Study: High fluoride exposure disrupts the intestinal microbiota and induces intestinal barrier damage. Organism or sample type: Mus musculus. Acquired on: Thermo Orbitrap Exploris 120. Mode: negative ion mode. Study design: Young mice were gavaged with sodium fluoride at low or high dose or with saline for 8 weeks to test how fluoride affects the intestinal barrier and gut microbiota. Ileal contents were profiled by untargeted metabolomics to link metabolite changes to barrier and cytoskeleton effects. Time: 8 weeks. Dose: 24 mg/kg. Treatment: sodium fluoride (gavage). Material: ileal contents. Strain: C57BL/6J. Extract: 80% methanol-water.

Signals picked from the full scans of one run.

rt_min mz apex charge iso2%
4.98 465.286 3.9e5 - -
4.98 329.233 1.7e6 - -
4.98 467.264 7.4e5 1 -
4.99 921.484 2.9e6 1 18
4.99 596.322 1.0e6 - -
5.00 552.332 8.2e5 1 -
5.00 313.238 7.9e5 1 -
5.00 763.426 7.5e5 1 21
5.00 385.237 1.6e6 1 -
5.00 402.231 8.2e5 - -
5.00 431.243 6.6e5 1 -
5.01 501.322 1.2e6 1 -
5.01 947.484 4.3e5 1 -
5.01 362.290 6.6e5 1 -
5.01 456.242 6.2e5 1 -
5.02 305.124 8.3e5 - -
5.02 349.214 2.4e6 1 34
5.02 620.289 1.4e6 1 11
5.02 471.311 1.2e6 1 -
5.02 404.247 6.1e5 - -
5.02 181.071 4.8e5 - -
5.02 556.339 4.5e5 1 37
5.02 517.316 4.5e5 1 -
5.03 633.400 6.9e5 1 -
5.03 382.259 5.4e5 1 -
5.04 891.473 1.1e6 1 19
5.04 443.279 8.4e5 1 -
5.04 489.286 5.5e5 1 -
5.04 513.288 5.4e5 - -
5.04 116.931 4.7e5 - -
5.04 294.180 3.9e5 - -
5.04 771.416 3.9e5 1 -
5.04 402.166 3.8e5 - -
5.05 407.326 3.9e5 - -
5.05 599.231 8.3e5 1 20
5.06 545.312 1.1e6 1 -
5.06 590.324 9.4e5 1 36
5.06 538.353 4.1e5 - -
5.06 403.215 3.8e5 - -
5.06 345.183 3.7e5 - -
